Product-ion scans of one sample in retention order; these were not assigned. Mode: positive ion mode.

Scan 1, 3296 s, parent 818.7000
mass/charge,Abundance
184.010,999
184.992,255
186.012,106
759.569,56
799.731,64
800.753,67

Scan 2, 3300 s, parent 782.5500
mass/charge,Abundance
184.010,490
363.262,179
391.321,350
392.282,924
420.310,711
599.514,171
602.604,148
641.598,594
723.518,999
764.626,238

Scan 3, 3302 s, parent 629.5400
mass/charge,Abundance
262.205,206
264.217,171
313.266,154
341.290,999
342.304,423
343.293,291
345.259,294
610.675,192
611.623,783
612.593,173

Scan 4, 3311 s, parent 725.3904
mass/charge,Abundance
333.323,232
339.976,220
351.331,999
364.234,42
708.330,614

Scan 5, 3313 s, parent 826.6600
mass/charge,Abundance
184.024,283
627.569,222
684.656,59
685.652,999

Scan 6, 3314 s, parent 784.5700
mass/charge,Abundance
184.003,999
392.276,284
393.257,285
394.344,141
421.281,202
422.390,115
622.670,172
643.604,435
725.516,396
766.652,441

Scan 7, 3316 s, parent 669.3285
mass/charge,Abundance
277.287,80
283.276,94
295.242,985
311.316,100
339.964,255
612.476,74
613.507,593
650.716,812
651.663,708
652.330,999

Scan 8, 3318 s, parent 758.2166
mass/charge,Abundance
149.044,541
184.072,991
221.083,361
225.041,271
281.049,601
299.059,999
341.015,360
355.067,322
359.026,738
415.033,376

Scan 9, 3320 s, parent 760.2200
mass/charge,Abundance
184.063,999
281.039,220
282.028,100
283.020,120
429.118,78
430.095,66
431.100,123
503.111,112
504.166,119
505.142,273

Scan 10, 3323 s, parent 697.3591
mass/charge,Abundance
305.252,156
323.257,999
339.951,239
641.572,63
680.220,907

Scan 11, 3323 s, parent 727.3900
mass/charge,Abundance
333.400,214
339.887,225
341.969,166
351.330,880
352.417,447
353.322,683
364.245,323
668.483,402
709.779,328
710.488,999

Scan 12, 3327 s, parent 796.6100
mass/charge,Abundance
184.013,464
604.653,51
616.619,999
618.650,107
634.655,449
655.587,272
737.594,272

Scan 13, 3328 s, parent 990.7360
mass/charge,Abundance
618.645,142
629.773,199
648.757,999
666.794,383
854.653,337
889.794,346
934.600,185
955.778,174
972.821,783
973.715,179

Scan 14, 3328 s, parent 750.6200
mass/charge,Abundance
184.072,999
185.075,236
186.076,107

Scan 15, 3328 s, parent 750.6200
mass/charge,Abundance
184.020,755
184.993,224
185.997,98
361.250,154
364.240,999
387.268,434
390.261,648
392.275,301
609.560,223
732.565,310

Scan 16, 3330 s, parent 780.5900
mass/charge,Abundance
183.994,107
361.241,202
389.292,382
392.278,999
393.265,84
420.292,978
639.573,378
655.651,66
721.490,126
762.586,295

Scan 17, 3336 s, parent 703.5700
mass/charge,Abundance
183.995,999
339.277,69
340.253,76
364.241,278
365.244,248
685.584,240

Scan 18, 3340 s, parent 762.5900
mass/charge,Abundance
184.030,999
185.028,184
186.029,63
281.014,50
283.012,66
505.141,66
506.139,54
507.136,72
577.576,128

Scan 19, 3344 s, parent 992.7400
mass/charge,Abundance
579.428,170
649.728,212
668.692,493
830.663,207
856.737,614
932.736,193
957.918,221
974.865,999
975.827,804
980.697,334

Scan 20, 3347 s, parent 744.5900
mass/charge,Abundance
184.025,999
378.255,64
392.283,77
406.295,133
504.337,70
603.557,982
726.598,57

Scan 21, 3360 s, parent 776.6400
mass/charge,Abundance
184.029,999
185.024,254
186.014,100
385.268,287
390.268,156
392.299,773
591.562,204
635.617,203
652.662,67
758.615,151

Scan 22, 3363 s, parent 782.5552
mass/charge,Abundance
183.980,433
363.270,90
391.282,120
392.258,308
420.301,372
599.532,177
602.597,108
641.603,252
723.513,999
764.608,117

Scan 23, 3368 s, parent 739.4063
mass/charge,Abundance
265.283,48
339.956,173
347.324,272
365.346,999
378.243,46
603.557,76
722.289,487

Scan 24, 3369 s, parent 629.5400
mass/charge,Abundance
264.224,359
265.232,126
271.196,110
289.255,72
341.282,999
342.272,420
343.278,250
345.238,328
611.592,103
612.591,104

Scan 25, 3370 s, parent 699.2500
mass/charge,Abundance
206.949,122
221.023,614
222.014,302
295.034,521
296.049,427
369.092,607
370.097,692
443.094,111
444.103,200
682.152,999

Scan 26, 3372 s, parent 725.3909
mass/charge,Abundance
333.327,216
339.975,193
351.342,999
361.265,63
362.252,80
364.255,263
365.268,197
666.519,101
707.805,191
708.422,512

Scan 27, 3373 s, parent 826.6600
mass/charge,Abundance
184.013,999
627.580,449
684.894,53
685.643,402

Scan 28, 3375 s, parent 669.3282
mass/charge,Abundance
253.964,55
283.332,51
295.240,505
311.304,56
339.975,135
545.586,64
613.490,179
650.697,999
651.685,865
652.410,621

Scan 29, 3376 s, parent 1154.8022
mass/charge,Abundance
650.656,193
668.680,999
830.769,192
992.749,321

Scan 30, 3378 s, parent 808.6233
mass/charge,Abundance
183.995,149
389.277,294
392.258,89
417.322,46
420.304,999
628.622,68
667.596,102
749.513,172
790.624,148

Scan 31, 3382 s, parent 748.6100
mass/charge,Abundance
184.007,999
185.002,47
364.237,152
385.271,59
607.599,122

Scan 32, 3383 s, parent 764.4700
mass/charge,Abundance
95.085,74
97.101,45
109.100,42
184.072,999
185.076,227
186.076,145
322.012,85

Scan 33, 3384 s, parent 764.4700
mass/charge,Abundance
184.017,489
185.007,128
321.993,176
389.393,114
390.409,352
407.411,303
408.413,999
623.584,195
640.630,81
747.436,395

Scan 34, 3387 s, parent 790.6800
mass/charge,Abundance
184.016,999
185.010,137
605.581,534
649.539,67
772.726,78

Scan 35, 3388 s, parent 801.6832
mass/charge,Abundance
183.997,999
184.978,110
661.633,56
784.701,147

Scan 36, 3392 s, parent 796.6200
mass/charge,Abundance
184.041,999
184.941,77
392.312,88
616.668,232
634.677,101
655.614,501
736.632,63
737.617,562
778.677,42

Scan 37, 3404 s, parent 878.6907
mass/charge,Abundance
184.005,999
737.771,122

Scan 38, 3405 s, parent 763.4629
mass/charge,Abundance
184.013,906
184.984,185
186.024,91
321.988,177
389.388,437
407.364,999
578.625,95
746.346,365

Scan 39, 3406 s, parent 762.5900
mass/charge,Abundance
184.020,999
184.995,198
186.056,82
577.552,158
621.651,42

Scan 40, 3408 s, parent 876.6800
mass/charge,Abundance
184.000,999
577.529,145
603.569,54
691.663,46
735.655,83

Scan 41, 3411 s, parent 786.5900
mass/charge,Abundance
183.996,999
624.669,102
645.659,164

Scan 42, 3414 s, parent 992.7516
mass/charge,Abundance
650.804,68
668.662,999
829.983,43
830.837,264
856.669,90
910.468,42
974.859,151
975.751,48

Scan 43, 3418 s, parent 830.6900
mass/charge,Abundance
184.007,999
184.996,149
668.679,117
812.706,64

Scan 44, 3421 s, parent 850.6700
mass/charge,Abundance
184.072,457
850.669,999

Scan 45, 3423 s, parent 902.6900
mass/charge,Abundance
183.990,999
592.530,65
603.649,93
719.706,41
761.756,327
842.667,40
843.730,463
885.847,44

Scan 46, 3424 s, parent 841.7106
mass/charge,Abundance
184.007,999
656.609,139
717.649,56
823.726,282

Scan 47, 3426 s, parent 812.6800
mass/charge,Abundance
184.072,740
252.267,185
253.270,155
264.267,999
265.270,948
266.273,219
282.277,87
283.280,71
632.621,137
634.635,61

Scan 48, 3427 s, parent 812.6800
mass/charge,Abundance
620.667,51
627.575,133
630.685,167
631.688,560
632.668,999
633.676,71
634.660,101
648.669,67
649.683,263
650.660,445

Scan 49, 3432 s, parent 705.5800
mass/charge,Abundance
184.022,301
453.237,100
579.391,999
580.383,48

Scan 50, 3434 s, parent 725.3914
mass/charge,Abundance
333.335,211
340.025,195
351.352,999
362.305,64
364.293,180
365.292,143
666.487,83
707.702,157
708.390,514

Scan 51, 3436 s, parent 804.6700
mass/charge,Abundance
183.969,999
184.950,274
186.020,78
420.306,199
605.538,384
619.590,71
663.618,103
680.649,163
745.486,67
786.555,67

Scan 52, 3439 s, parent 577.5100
mass/charge,Abundance
149.085,77
221.168,74
237.183,102
239.165,568
247.223,245
265.199,999
313.290,74
321.256,272
503.474,183
559.492,127

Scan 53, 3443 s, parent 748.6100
mass/charge,Abundance
184.018,999
184.963,76
364.239,261
385.254,103
607.599,123
730.556,52

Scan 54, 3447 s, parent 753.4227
mass/charge,Abundance
339.942,188
361.328,356
379.344,999
392.249,155
393.268,111
735.789,122
736.403,340

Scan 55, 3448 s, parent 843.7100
mass/charge,Abundance
184.023,999
184.998,249
186.003,67
505.300,48
824.756,140
825.756,280

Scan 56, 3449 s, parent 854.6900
mass/charge,Abundance
184.012,999
185.011,65
655.632,51
713.681,347
794.622,59
795.622,74
836.675,47
837.535,46

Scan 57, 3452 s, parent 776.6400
mass/charge,Abundance
184.036,999
185.004,183
186.061,78
385.274,250
387.292,65
390.284,192
392.283,664
591.563,304
635.599,126
758.576,133

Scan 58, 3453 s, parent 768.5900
mass/charge,Abundance
184.004,289
627.539,999
709.531,159

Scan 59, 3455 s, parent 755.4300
mass/charge,Abundance
339.961,165
341.976,169
361.357,339
362.365,179
363.361,249
379.351,999
380.376,547
381.381,772
737.669,177
738.416,928

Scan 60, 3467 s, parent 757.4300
mass/charge,Abundance
183.976,191
362.361,176
363.370,274
379.375,246
380.366,545
381.358,999
697.493,385
698.484,214
739.597,232
740.408,713

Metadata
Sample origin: Homo sapiens
MS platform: LTQ Orbitrap Velos
Preparation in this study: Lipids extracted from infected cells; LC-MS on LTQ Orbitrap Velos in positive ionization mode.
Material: cells
Strain: 2B4
Dose: MOI 5
Method: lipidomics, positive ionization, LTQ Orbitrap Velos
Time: 48 h post-infection
Treatment: icSARS-CoV delta ORF6 mutant infection
Project: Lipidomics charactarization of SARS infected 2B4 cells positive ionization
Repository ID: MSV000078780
